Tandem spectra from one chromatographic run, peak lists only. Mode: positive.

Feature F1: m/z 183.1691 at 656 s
M/Z, int
69.977, 0.05
86.029, 0.03
127.084, 0.12
138.162, 0.84
155.157, 1.00
156.113, 0.08

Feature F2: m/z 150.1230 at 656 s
M/Z, int
68.065, 0.11
80.051, 0.05
82.092, 0.05
83.045, 0.38
94.002, 0.06
106.083, 1.00
107.061, 0.03
120.117, 0.03
122.148, 0.97
123.100, 0.03
132.044, 0.62
133.089, 0.03

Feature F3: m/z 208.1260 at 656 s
M/Z, int
108.140, 0.04
150.109, 0.26
162.032, 0.07
164.090, 0.07
179.094, 0.02
180.119, 0.30
190.094, 1.00
191.081, 0.04

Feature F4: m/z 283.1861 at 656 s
M/Z, int
130.074, 0.09
150.172, 0.05
157.066, 0.10
171.011, 0.07
195.192, 0.05
210.129, 0.07
211.087, 0.10
219.201, 0.08
223.143, 0.14
224.131, 0.05
228.165, 0.05
235.116, 0.37
236.135, 0.25
237.231, 0.94
238.218, 0.27
239.104, 0.81
240.132, 0.33
241.167, 0.08
242.126, 0.05
247.028, 0.16
248.003, 0.08
253.089, 0.07
254.127, 1.00
255.173, 0.62
256.112, 0.26
264.111, 0.47
265.048, 0.42
266.062, 0.27

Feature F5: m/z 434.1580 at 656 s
M/Z, int
213.171, 0.21
214.038, 0.08
257.067, 0.24
282.034, 0.10
291.186, 0.10
300.125, 0.11
319.091, 0.10
336.164, 0.07
345.108, 0.21
346.078, 0.07
360.201, 0.19
361.344, 0.08
362.323, 0.07
363.233, 0.51
364.142, 1.00
365.118, 0.27
373.243, 0.11
387.188, 0.17
388.187, 0.16
389.251, 0.11
390.093, 0.07
391.147, 0.15
405.240, 0.14
406.107, 0.30
407.199, 0.07
415.194, 0.42
416.198, 0.59
417.100, 0.48

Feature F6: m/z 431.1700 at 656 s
M/Z, int
242.109, 0.03
249.076, 0.05
266.204, 0.04
272.139, 0.05
285.130, 0.05
287.207, 0.04
300.180, 0.04
301.088, 0.03
303.181, 0.05
316.136, 0.05
318.123, 0.04
319.100, 0.05
358.982, 0.05
360.152, 0.04
371.143, 0.05
385.164, 0.20
386.208, 0.18
387.181, 0.09
388.111, 0.07
395.194, 0.05
396.097, 0.06
401.111, 0.18
402.204, 0.10
403.083, 0.31
404.120, 0.11
413.173, 1.00
414.194, 0.54
415.274, 0.05

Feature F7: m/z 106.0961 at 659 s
M/Z, int
79.071, 1.00
80.018, 0.06

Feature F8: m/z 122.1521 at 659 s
M/Z, int
80.042, 0.39
94.080, 1.00
95.101, 0.04
104.989, 0.09

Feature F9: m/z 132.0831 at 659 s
M/Z, int
71.951, 0.02
75.021, 0.05
91.075, 0.04
101.902, 0.05
104.016, 0.03
114.021, 0.05
115.071, 1.00
116.057, 0.06
117.155, 0.93
117.921, 0.05

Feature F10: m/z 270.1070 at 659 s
M/Z, int
91.048, 0.24
120.106, 0.03
121.059, 0.02
122.078, 0.04
179.029, 0.02
182.194, 0.03
196.180, 0.06
197.125, 0.03
206.140, 0.05
223.155, 0.02
224.138, 1.00
225.125, 0.17
226.134, 0.03
228.141, 0.21
229.036, 0.03
242.088, 0.16
243.074, 0.03
252.098, 0.06

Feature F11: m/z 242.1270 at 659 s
M/Z, int
80.045, 0.04
91.073, 0.33
94.126, 0.03
129.038, 0.04
165.113, 0.04
167.016, 0.03
168.083, 0.44
169.070, 0.13
170.139, 0.06
179.161, 0.04
180.133, 0.12
181.107, 0.14
182.103, 0.42
183.098, 0.22
184.072, 0.05
194.104, 1.00
195.098, 0.11
196.162, 0.42
197.176, 0.06
206.066, 0.14
206.978, 0.03
210.110, 0.07
212.144, 0.08
213.068, 0.03
214.146, 0.04
222.078, 0.03
224.149, 0.33
225.114, 0.05

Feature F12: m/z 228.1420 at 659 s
M/Z, int
80.004, 0.22
103.041, 0.06
107.028, 0.03
108.063, 0.04
131.022, 0.20
149.040, 0.03
156.039, 0.03
180.094, 0.05
182.108, 1.00
183.098, 0.19
200.073, 0.54
201.132, 0.07

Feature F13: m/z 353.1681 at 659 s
M/Z, int
210.085, 0.27
211.137, 0.05
227.116, 0.08
228.100, 0.21
229.081, 0.02
235.105, 0.02
238.215, 0.03
241.100, 0.09
243.139, 0.06
255.054, 0.17
256.289, 0.04
265.109, 0.02
269.141, 0.18
279.131, 0.21
279.993, 0.04
295.038, 0.03
305.205, 0.03
306.161, 0.02
307.155, 1.00
308.103, 0.18
324.066, 0.04
325.231, 0.26
326.189, 0.04
335.131, 0.66
336.196, 0.12

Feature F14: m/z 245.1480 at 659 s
M/Z, int
97.968, 0.02
120.082, 1.00
121.120, 0.09
131.022, 0.04
200.074, 0.04
217.153, 0.43
218.210, 0.07
228.169, 0.02

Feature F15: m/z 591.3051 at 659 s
M/Z, int
175.080, 0.08
177.117, 0.43
219.195, 0.07
221.143, 0.34
263.254, 0.08
265.105, 0.42
309.264, 0.36
327.205, 0.10
353.173, 0.40
371.181, 0.23
397.222, 0.36
415.362, 0.14
441.278, 0.17
459.258, 0.22
485.320, 0.14
503.291, 0.58
504.311, 0.10
529.263, 0.11
546.163, 0.07
547.305, 1.00
548.289, 0.08
554.269, 0.07
555.240, 0.07
562.225, 0.12
563.207, 0.14
572.334, 0.28
573.224, 0.40
574.174, 0.10

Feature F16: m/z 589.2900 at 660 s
M/Z, int
424.053, 0.10
428.099, 0.10
444.168, 0.11
458.149, 0.13
459.179, 0.12
464.108, 0.09
473.228, 0.09
474.191, 0.14
477.273, 0.15
523.248, 0.14
530.205, 0.09
542.314, 0.21
543.439, 0.21
544.214, 0.17
545.223, 0.18
546.197, 0.16
547.714, 0.08
552.120, 0.35
553.145, 0.26
554.247, 0.26
560.114, 0.17
561.220, 0.36
562.189, 0.25
570.174, 1.00
571.197, 0.96
572.206, 0.83
573.213, 0.14
579.835, 0.09

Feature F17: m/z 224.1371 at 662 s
M/Z, int
80.069, 0.14
91.070, 0.43
118.079, 0.10
129.102, 0.10
133.051, 0.02
146.092, 0.05
157.065, 0.08
167.077, 0.10
168.067, 0.08
169.010, 0.03
178.097, 0.02
179.103, 0.22
180.107, 0.19
181.055, 0.11
182.058, 0.06
193.166, 0.04
194.097, 0.25
195.155, 0.15
196.156, 1.00
197.142, 0.11
204.094, 0.02
206.094, 0.39
207.089, 0.09

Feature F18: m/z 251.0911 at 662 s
M/Z, int
147.060, 0.03
148.015, 0.07
167.034, 0.18
167.967, 0.05
178.084, 0.02
181.050, 0.02
182.173, 0.02
193.183, 0.03
193.993, 0.08
195.083, 0.06
196.113, 0.03
204.172, 0.11
205.200, 0.07
206.151, 0.13
207.023, 0.07
208.155, 0.17
209.169, 0.06
220.132, 0.04
222.108, 0.31
223.124, 1.00
224.101, 0.19
232.139, 0.08
233.105, 0.13
234.091, 0.13
235.218, 0.03

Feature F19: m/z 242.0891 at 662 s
M/Z, int
94.062, 0.16
103.093, 0.04
107.146, 0.03
112.129, 0.05
120.117, 0.03
131.006, 0.06
149.032, 0.04
156.067, 0.05
168.119, 0.06
170.023, 0.03
174.010, 0.06
179.019, 0.05
181.108, 0.03
182.011, 0.04
182.805, 0.03
196.156, 1.00
197.089, 0.21
198.218, 0.08
199.195, 0.08
200.061, 0.05
206.260, 0.03
212.102, 0.07
213.025, 0.07
214.091, 0.17
223.085, 0.07
224.149, 0.22
225.110, 0.07
226.188, 0.04

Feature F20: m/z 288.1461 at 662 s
M/Z, int
194.178, 0.04
216.135, 0.06
228.122, 0.54
229.140, 0.08
242.155, 0.58
243.119, 0.11
258.110, 0.14
259.142, 0.05
270.063, 1.00
271.012, 0.24

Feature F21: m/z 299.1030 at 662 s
M/Z, int
130.018, 0.03
174.072, 0.15
196.123, 0.03
210.126, 0.04
211.068, 0.05
224.175, 0.10
228.096, 0.17
236.126, 0.03
237.068, 0.02
239.092, 0.04
242.072, 0.04
243.124, 0.03
250.932, 0.04
252.091, 0.20
253.085, 0.11
254.044, 0.06
255.122, 0.05
256.141, 0.34
257.136, 0.06
263.129, 0.06
267.024, 0.05
268.066, 0.09
269.151, 0.02
270.090, 1.00
271.088, 0.53
280.073, 0.17
281.107, 0.12
282.115, 0.05

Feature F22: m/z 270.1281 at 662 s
M/Z, int
91.031, 0.11
121.007, 0.03
122.107, 0.02
151.141, 0.03
156.061, 0.04
157.088, 0.05
158.066, 0.03
170.179, 0.05
174.031, 0.05
182.174, 0.06
185.122, 0.03
196.133, 0.04
202.096, 0.05
206.083, 0.03
208.057, 0.05
223.115, 0.03
224.122, 1.00
225.053, 0.28
226.109, 0.12
227.146, 0.04
228.101, 0.12
240.089, 0.02
241.161, 0.10
242.111, 0.16
243.097, 0.14
251.141, 0.05
252.097, 0.25
253.088, 0.11

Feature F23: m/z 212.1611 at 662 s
M/Z, int
80.084, 0.07
91.072, 0.27
94.090, 0.07
131.066, 0.06
134.099, 0.03
167.161, 0.05
168.074, 0.17
169.001, 0.06
170.050, 0.04
182.098, 0.36
183.155, 0.08
184.148, 1.00
185.090, 0.10
194.162, 0.55
195.096, 0.07

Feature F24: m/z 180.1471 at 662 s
M/Z, int
70.018, 0.25
80.057, 1.00
81.021, 0.05
82.100, 0.07
82.991, 0.12
95.005, 0.03
101.129, 0.23
112.112, 0.07
124.143, 0.06
124.961, 0.05
125.848, 0.03
134.033, 0.05
135.138, 0.03
137.032, 0.03
138.084, 0.07
139.076, 0.12
139.836, 0.02
148.912, 0.03
150.052, 0.40
151.130, 0.32
152.147, 0.11
153.093, 0.46
162.028, 0.09
163.044, 0.06
174.932, 0.02

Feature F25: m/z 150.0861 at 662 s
M/Z, int
52.956, 0.03
54.962, 0.06
68.021, 0.06
80.024, 0.09
82.081, 0.03
82.962, 0.20
92.958, 0.10
94.034, 0.15
106.044, 1.00
107.080, 0.14
108.094, 0.08
121.119, 0.27
123.033, 0.09
132.043, 0.33
132.989, 0.03
134.064, 0.09

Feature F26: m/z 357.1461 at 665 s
M/Z, int
143.145, 0.02
164.123, 0.11
165.039, 0.02
171.100, 0.07
198.079, 0.21
199.019, 0.03
210.155, 0.24
211.017, 0.02
244.079, 0.09
244.983, 0.02
311.173, 1.00
312.154, 0.33
312.849, 0.02

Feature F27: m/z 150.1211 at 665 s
M/Z, int
68.033, 0.11
80.039, 0.05
82.019, 0.03
83.038, 0.34
94.059, 0.06
106.068, 1.00
107.092, 0.03
122.153, 0.86
123.088, 0.04
132.149, 0.64
133.022, 0.08

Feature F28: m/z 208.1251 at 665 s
M/Z, int
79.979, 0.02
108.097, 0.04
150.081, 0.23
162.060, 0.07
163.079, 0.05
164.009, 0.13
165.009, 0.03
180.090, 0.34
181.017, 0.04
190.080, 1.00
191.167, 0.11

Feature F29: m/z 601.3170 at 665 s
M/Z, int
318.096, 0.04
335.270, 0.04
403.262, 0.05
431.216, 0.10
432.116, 0.02
460.285, 0.02
488.220, 0.23
489.203, 0.06
528.289, 0.02
556.290, 0.05
557.316, 0.02
572.513, 0.03
573.305, 1.00
574.291, 0.33
583.290, 0.19
584.295, 0.05

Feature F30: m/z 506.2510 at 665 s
M/Z, int
171.069, 0.05
233.202, 0.03
261.177, 0.04
318.122, 0.51
319.133, 0.08
336.172, 0.06
403.251, 0.46
404.212, 0.09
430.486, 0.03
431.222, 1.00
432.218, 0.14
488.234, 0.07

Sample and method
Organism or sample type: Trichophyton erinacei
Mass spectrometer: Orbitrap Fusion
Extract: HP-20 resin, acetone eluate
Material: culture broth extract
Strain: IMI 101051
Medium: Sabouraud dextrose broth
Data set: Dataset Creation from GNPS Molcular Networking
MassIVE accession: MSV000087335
